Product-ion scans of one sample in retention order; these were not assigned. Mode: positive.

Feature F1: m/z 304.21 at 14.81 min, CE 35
• '295.78' '15'
• '295.00' '38'
• '289.23' '17'
• '287.08' '49'
• '286.03' '100'
• '275.25' '15'
• '274.29' '14'
• '268.22' '19'
• '263.16' '25'
• '262.30' '15'
• '260.20' '24'
• '259.20' '29'
• '258.29' '47'
• '257.27' '21'
• '242.36' '14'
• '224.24' '13'
• '166.12' '16'
• '122.11' '12'

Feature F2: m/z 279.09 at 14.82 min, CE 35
• '279.18' '4'
• '262.14' '8'
• '261.15' '23'
• '260.16' '6'
• '252.19' '14'
• '251.20' '100'
• '238.07' '5'
• '237.07' '3'
• '233.28' '7'
• '204.99' '5'
• '195.08' '14'
• '183.18' '4'
• '167.00' '10'
• '163.11' '4'
• '148.97' '5'
• '138.03' '4'
• '135.05' '3'
• '111.04' '10'

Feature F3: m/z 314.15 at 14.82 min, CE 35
• '305.23' '7'
• '296.92' '16'
• '296.11' '24'
• '295.23' '7'
• '286.24' '4'
• '279.09' '95'
• '278.31' '20'
• '272.74' '8'
• '269.14' '7'
• '268.08' '8'
• '261.22' '100'
• '260.60' '26'
• '243.12' '9'
• '242.50' '4'
• '169.06' '4'
• '111.94' '5'
• '111.10' '96'
• '110.49' '5'

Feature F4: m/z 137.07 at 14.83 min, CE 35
• '127.80' '2'
• '119.98' '6'
• '119.00' '4'
• '95.02' '4'
• '91.02' '6'
• '89.97' '100'
• '81.06' '3'

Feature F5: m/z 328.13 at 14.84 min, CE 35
• '318.53' '3'
• '311.19' '100'
• '310.56' '65'
• '309.47' '8'
• '292.87' '23'
• '284.27' '2'
• '283.22' '6'
• '282.06' '7'
• '274.89' '8'
• '268.52' '4'
• '257.03' '6'
• '256.41' '4'
• '237.25' '7'
• '236.14' '13'
• '161.12' '3'
• '160.09' '3'
• '143.07' '16'
• '125.12' '4'

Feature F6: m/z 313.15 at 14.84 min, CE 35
• '304.45' '3'
• '303.68' '4'
• '295.92' '12'
• '295.22' '27'
• '294.49' '6'
• '278.06' '80'
• '277.26' '14'
• '271.95' '5'
• '269.31' '4'
• '268.27' '3'
• '267.21' '14'
• '259.98' '100'
• '242.18' '6'
• '241.33' '3'
• '236.22' '3'
• '203.17' '3'
• '168.07' '3'
• '111.01' '89'

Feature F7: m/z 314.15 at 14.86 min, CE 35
• '297.04' '8'
• '296.10' '10'
• '295.18' '10'
• '279.02' '53'
• '278.12' '52'
• '277.21' '7'
• '269.26' '3'
• '267.13' '2'
• '261.08' '74'
• '260.04' '54'
• '243.07' '5'
• '241.96' '2'
• '199.20' '2'
• '169.14' '2'
• '168.19' '3'
• '112.11' '4'
• '111.00' '100'

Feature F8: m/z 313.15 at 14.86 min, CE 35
• '304.30' '3'
• '303.64' '3'
• '296.01' '10'
• '295.26' '23'
• '294.60' '13'
• '289.02' '3'
• '277.98' '93'
• '277.09' '14'
• '267.16' '15'
• '266.34' '3'
• '260.07' '100'
• '259.11' '7'
• '251.16' '3'
• '242.09' '5'
• '203.14' '5'
• '168.01' '4'
• '112.07' '3'
• '111.09' '88'

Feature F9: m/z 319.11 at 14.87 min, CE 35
• '301.28' '5'
• '209.11' '100'
• '208.13' '31'
• '207.10' '2'

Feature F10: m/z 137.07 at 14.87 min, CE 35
• '127.80' '2'
• '120.09' '5'
• '118.97' '4'
• '95.08' '4'
• '91.05' '7'
• '89.99' '100'
• '81.08' '3'

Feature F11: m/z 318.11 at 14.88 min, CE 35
• '318.36' '2'
• '301.19' '3'
• '300.21' '8'
• '299.33' '4'
• '273.12' '4'
• '271.94' '3'
• '208.10' '100'
• '207.17' '12'
• '206.22' '2'

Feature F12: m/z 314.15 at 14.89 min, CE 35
• '296.91' '10'
• '295.99' '12'
• '295.18' '7'
• '279.02' '60'
• '278.07' '44'
• '277.30' '7'
• '267.19' '2'
• '261.10' '77'
• '260.04' '52'
• '243.17' '4'
• '242.07' '3'
• '169.06' '4'
• '112.06' '3'
• '111.04' '100'

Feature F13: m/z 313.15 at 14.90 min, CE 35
• '304.13' '5'
• '296.16' '6'
• '295.35' '29'
• '294.51' '9'
• '283.38' '3'
• '278.08' '70'
• '277.14' '14'
• '269.30' '4'
• '268.17' '5'
• '267.18' '13'
• '266.08' '3'
• '259.97' '100'
• '241.97' '5'
• '224.21' '3'
• '203.27' '5'
• '167.97' '3'
• '144.04' '3'
• '110.99' '81'

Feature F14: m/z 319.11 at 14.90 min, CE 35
• '300.94' '7'
• '273.06' '2'
• '209.13' '100'
• '208.23' '24'
• '207.20' '3'
• '206.12' '3'

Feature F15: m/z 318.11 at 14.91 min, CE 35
• '318.14' '3'
• '308.91' '3'
• '301.21' '3'
• '300.23' '13'
• '299.29' '7'
• '288.02' '2'
• '273.17' '6'
• '272.20' '2'
• '208.09' '100'
• '207.26' '27'
• '205.23' '3'

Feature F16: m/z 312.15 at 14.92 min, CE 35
• '312.39' '7'
• '303.30' '15'
• '302.54' '11'
• '297.50' '9'
• '295.12' '27'
• '294.06' '56'
• '284.11' '14'
• '277.09' '86'
• '276.26' '22'
• '271.13' '9'
• '268.25' '11'
• '267.17' '19'
• '266.15' '22'
• '259.06' '100'
• '255.39' '7'
• '241.06' '12'
• '144.08' '36'
• '110.99' '94'

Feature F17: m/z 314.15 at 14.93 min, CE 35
• '297.18' '8'
• '296.16' '19'
• '295.08' '10'
• '279.05' '59'
• '277.99' '55'
• '273.07' '3'
• '272.30' '3'
• '269.19' '6'
• '267.24' '4'
• '261.18' '76'
• '260.12' '48'
• '243.16' '3'
• '242.27' '4'
• '225.23' '3'
• '224.32' '4'
• '169.07' '4'
• '112.06' '4'
• '111.02' '100'

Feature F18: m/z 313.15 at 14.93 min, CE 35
• '303.99' '7'
• '296.02' '15'
• '295.25' '30'
• '294.61' '11'
• '281.39' '4'
• '277.92' '74'
• '277.01' '4'
• '269.14' '5'
• '268.24' '6'
• '267.19' '23'
• '260.07' '100'
• '242.22' '7'
• '224.19' '6'
• '223.11' '6'
• '168.06' '4'
• '145.12' '4'
• '112.08' '4'
• '110.94' '76'

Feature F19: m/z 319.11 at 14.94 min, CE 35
• '310.39' '3'
• '302.16' '5'
• '301.27' '12'
• '300.51' '4'
• '274.22' '4'
• '273.31' '3'
• '209.10' '100'
• '208.19' '13'
• '207.23' '2'
• '206.17' '3'
• '187.09' '2'

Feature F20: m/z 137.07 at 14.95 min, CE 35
• '119.97' '5'
• '118.90' '5'
• '95.02' '4'
• '91.06' '6'
• '89.98' '100'
• '81.10' '3'

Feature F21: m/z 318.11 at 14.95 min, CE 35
• '318.35' '6'
• '309.43' '4'
• '308.59' '8'
• '301.03' '14'
• '299.98' '34'
• '283.24' '3'
• '277.08' '3'
• '274.25' '5'
• '273.24' '18'
• '272.36' '5'
• '271.42' '5'
• '255.12' '8'
• '241.30' '5'
• '208.08' '100'
• '206.19' '3'
• '205.32' '4'
• '184.14' '3'
• '167.17' '4'

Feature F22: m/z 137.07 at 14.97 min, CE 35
• '119.99' '6'
• '119.06' '9'
• '118.01' '2'
• '117.13' '2'
• '109.01' '3'
• '95.07' '4'
• '91.08' '23'
• '90.01' '100'
• '89.00' '30'
• '81.13' '4'

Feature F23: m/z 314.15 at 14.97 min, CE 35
• '305.41' '6'
• '304.60' '9'
• '297.08' '18'
• '296.12' '48'
• '286.19' '11'
• '279.06' '70'
• '278.30' '23'
• '272.81' '24'
• '270.30' '14'
• '269.23' '25'
• '268.03' '14'
• '261.01' '100'
• '251.19' '7'
• '243.17' '6'
• '237.21' '6'
• '225.13' '7'
• '224.15' '11'
• '110.98' '87'

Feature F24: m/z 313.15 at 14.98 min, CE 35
• '304.55' '14'
• '296.26' '12'
• '295.27' '88'
• '285.18' '12'
• '284.51' '10'
• '278.16' '54'
• '277.54' '15'
• '272.03' '17'
• '270.29' '12'
• '269.22' '24'
• '268.19' '16'
• '267.25' '46'
• '260.12' '100'
• '236.20' '16'
• '224.11' '25'
• '223.26' '27'
• '209.29' '23'
• '110.98' '84'

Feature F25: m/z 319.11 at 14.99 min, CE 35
• '310.76' '8'
• '309.91' '9'
• '302.04' '21'
• '301.19' '55'
• '298.37' '4'
• '291.19' '11'
• '278.13' '8'
• '276.21' '5'
• '274.26' '16'
• '273.23' '20'
• '272.41' '6'
• '269.33' '9'
• '259.24' '5'
• '209.13' '100'
• '208.22' '11'
• '207.05' '4'
• '206.00' '6'
• '187.11' '11'

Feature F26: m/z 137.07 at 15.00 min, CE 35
• '120.09' '8'
• '119.08' '10'
• '118.08' '3'
• '117.29' '4'
• '116.29' '2'
• '115.38' '3'
• '109.05' '3'
• '95.09' '6'
• '90.99' '24'
• '90.01' '100'
• '89.03' '33'
• '81.08' '4'

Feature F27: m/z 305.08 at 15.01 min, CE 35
• '295.61' '2'
• '287.11' '57'
• '261.10' '100'
• '259.33' '5'
• '258.71' '4'
• '243.14' '4'
• '202.22' '3'
• '158.08' '37'
• '145.99' '2'

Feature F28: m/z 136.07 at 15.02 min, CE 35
• '126.80' '2'
• '124.12' '4'
• '119.07' '19'
• '118.00' '7'
• '115.35' '4'
• '90.01' '41'
• '88.95' '100'

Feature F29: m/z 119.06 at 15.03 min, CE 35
• '109.98' '5'
• '107.47' '5'
• '101.99' '100'
• '100.91' '10'
• '98.46' '7'
• '91.12' '2'
• '89.99' '21'
• '74.99' '19'
• '73.07' '3'
• '72.02' '9'
• '68.99' '3'

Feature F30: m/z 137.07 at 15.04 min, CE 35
• '126.21' '3'
• '125.12' '2'
• '120.00' '8'
• '118.98' '9'
• '118.04' '2'
• '117.02' '3'
• '115.82' '2'
• '109.10' '3'
• '95.15' '4'
• '91.05' '23'
• '90.03' '100'
• '89.01' '26'
• '81.11' '4'

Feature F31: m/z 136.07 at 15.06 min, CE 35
• '126.98' '2'
• '124.06' '4'
• '119.02' '21'
• '117.98' '7'
• '115.33' '5'
• '108.07' '2'
• '90.08' '42'
• '88.98' '100'

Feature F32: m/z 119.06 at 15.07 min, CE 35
• '107.26' '5'
• '102.01' '100'
• '100.99' '11'
• '98.47' '8'
• '91.02' '3'
• '89.96' '22'
• '74.99' '20'
• '73.03' '3'
• '71.99' '7'

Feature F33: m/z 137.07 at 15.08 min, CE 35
• '125.72' '2'
• '120.09' '6'
• '119.04' '9'
• '118.09' '2'
• '117.21' '3'
• '116.43' '2'
• '115.38' '3'
• '109.08' '3'
• '95.08' '4'
• '91.14' '17'
• '90.06' '100'
• '89.02' '28'
• '80.99' '5'

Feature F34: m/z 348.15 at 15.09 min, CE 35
• '330.15' '100'
• '303.17' '5'
• '134.97' '2'

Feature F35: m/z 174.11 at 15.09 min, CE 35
• '157.07' '8'
• '156.12' '3'
• '132.05' '3'
• '128.09' '13'
• '127.09' '100'

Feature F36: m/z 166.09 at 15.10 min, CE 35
• '149.03' '5'
• '147.99' '2'
• '120.09' '100'

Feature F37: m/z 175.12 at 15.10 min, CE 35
• '158.11' '9'
• '157.05' '2'
• '128.12' '100'

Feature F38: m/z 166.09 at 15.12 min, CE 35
• '149.05' '6'
• '125.94' '13'
• '121.07' '8'
• '120.03' '100'

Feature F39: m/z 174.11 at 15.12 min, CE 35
• '157.13' '6'
• '128.04' '14'
• '127.08' '100'

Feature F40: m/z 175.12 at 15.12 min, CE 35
• '158.12' '7'
• '128.10' '100'

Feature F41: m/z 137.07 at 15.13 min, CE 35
• '120.06' '6'
• '119.00' '4'
• '109.07' '3'
• '108.08' '3'
• '95.02' '5'
• '91.03' '6'
• '90.00' '100'
• '81.11' '4'

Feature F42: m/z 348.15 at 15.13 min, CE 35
• '338.77' '3'
• '331.30' '4'
• '330.15' '100'
• '316.25' '2'
• '315.32' '2'
• '303.22' '7'
• '302.50' '7'
• '301.61' '3'
• '135.00' '16'
• '117.15' '3'

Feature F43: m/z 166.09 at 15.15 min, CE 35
• '149.09' '5'
• '125.91' '3'
• '121.02' '9'
• '120.06' '100'

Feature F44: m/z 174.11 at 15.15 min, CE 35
• '157.17' '5'
• '128.13' '10'
• '127.11' '100'

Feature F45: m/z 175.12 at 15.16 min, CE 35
• '158.10' '4'
• '128.16' '100'

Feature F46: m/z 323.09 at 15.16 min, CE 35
• '304.97' '37'
• '146.03' '100'

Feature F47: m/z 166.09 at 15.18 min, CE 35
• '149.06' '5'
• '121.07' '9'
• '120.07' '100'

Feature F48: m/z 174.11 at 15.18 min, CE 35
• '157.05' '5'
• '128.09' '11'
• '127.10' '100'

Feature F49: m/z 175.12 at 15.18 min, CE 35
• '158.14' '4'
• '128.11' '100'

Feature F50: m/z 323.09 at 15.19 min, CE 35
• '305.09' '32'
• '304.47' '7'
• '146.10' '100'

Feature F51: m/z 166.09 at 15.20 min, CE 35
• '149.10' '5'
• '121.09' '8'
• '120.08' '100'

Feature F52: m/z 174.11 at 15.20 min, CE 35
• '157.02' '5'
• '128.15' '10'
• '127.09' '100'

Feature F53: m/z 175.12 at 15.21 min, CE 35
• '158.14' '3'
• '128.14' '100'

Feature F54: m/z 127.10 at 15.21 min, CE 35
• '127.33' '19'
• '118.10' '5'
• '115.17' '8'
• '110.08' '100'
• '109.06' '26'
• '106.59' '2'
• '105.87' '8'
• '100.16' '13'
• '99.10' '87'
• '97.94' '7'
• '96.84' '7'
• '85.94' '18'
• '84.79' '19'

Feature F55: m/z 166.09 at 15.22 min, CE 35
• '149.08' '5'
• '121.01' '8'
• '120.02' '100'

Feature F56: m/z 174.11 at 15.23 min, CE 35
• '157.06' '4'
• '128.09' '10'
• '127.14' '100'

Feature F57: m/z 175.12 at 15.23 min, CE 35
• '158.05' '4'
• '128.06' '100'

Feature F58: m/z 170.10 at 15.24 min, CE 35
• '153.10' '9'
• '124.08' '100'
• '123.04' '81'

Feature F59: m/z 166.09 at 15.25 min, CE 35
• '149.05' '5'
• '121.10' '9'
• '120.04' '100'

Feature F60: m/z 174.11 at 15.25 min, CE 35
• '157.15' '4'
• '128.12' '10'
• '127.12' '100'

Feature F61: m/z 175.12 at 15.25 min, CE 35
• '158.08' '4'
• '128.07' '100'

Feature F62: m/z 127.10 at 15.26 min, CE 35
• '127.10' '27'
• '117.65' '4'
• '115.56' '9'
• '110.07' '81'
• '109.03' '31'
• '106.31' '6'
• '100.16' '16'
• '99.10' '100'
• '98.10' '6'
• '97.08' '7'
• '85.98' '12'
• '84.89' '15'
• '84.26' '4'
• '82.95' '4'
• '70.95' '3'
• '57.04' '2'

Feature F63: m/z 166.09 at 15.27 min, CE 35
• '149.00' '4'
• '121.04' '8'
• '120.04' '100'

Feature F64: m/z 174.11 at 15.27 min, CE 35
• '157.12' '5'
• '128.11' '13'
• '127.11' '100'

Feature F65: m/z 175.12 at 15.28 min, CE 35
• '158.06' '5'
• '128.13' '100'

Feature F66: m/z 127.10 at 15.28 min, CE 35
• '127.19' '29'
• '115.59' '3'
• '110.06' '64'
• '108.99' '32'
• '106.45' '3'
• '100.14' '8'
• '99.09' '100'
• '97.10' '10'
• '85.92' '2'
• '85.00' '19'
• '83.90' '4'
• '83.10' '4'
• '81.01' '2'
• '70.99' '3'
• '56.95' '2'

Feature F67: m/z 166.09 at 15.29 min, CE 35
• '149.01' '5'
• '121.10' '9'
• '120.07' '100'

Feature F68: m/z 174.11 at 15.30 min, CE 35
• '157.08' '5'
• '128.08' '11'
• '127.09' '100'

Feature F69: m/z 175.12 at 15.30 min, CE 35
• '158.10' '3'
• '128.18' '100'

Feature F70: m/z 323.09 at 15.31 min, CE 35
• '304.96' '41'
• '288.01' '5'
• '287.06' '6'
• '278.17' '3'
• '146.08' '100'

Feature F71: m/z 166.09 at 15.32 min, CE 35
• '149.13' '5'
• '121.10' '8'
• '120.09' '100'

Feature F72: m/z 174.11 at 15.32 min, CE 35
• '157.08' '6'
• '128.08' '12'
• '127.05' '100'

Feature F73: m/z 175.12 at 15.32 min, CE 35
• '158.10' '5'
• '128.10' '100'

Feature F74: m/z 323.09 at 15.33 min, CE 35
• '304.99' '41'
• '304.38' '5'
• '288.04' '12'
• '287.08' '13'
• '278.18' '6'
• '277.29' '2'
• '240.11' '3'
• '239.09' '3'
• '146.09' '100'

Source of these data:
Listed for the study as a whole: Medicago truncatula, blank sample
MS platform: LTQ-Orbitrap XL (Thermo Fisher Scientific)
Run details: organism: Medicago truncatula; tissue: shoot; treatment: 13C-labeled; cultivar: Jemalong A17
Title: Medicago truncatula shoot metabolite analysis using stable isotopes
Repository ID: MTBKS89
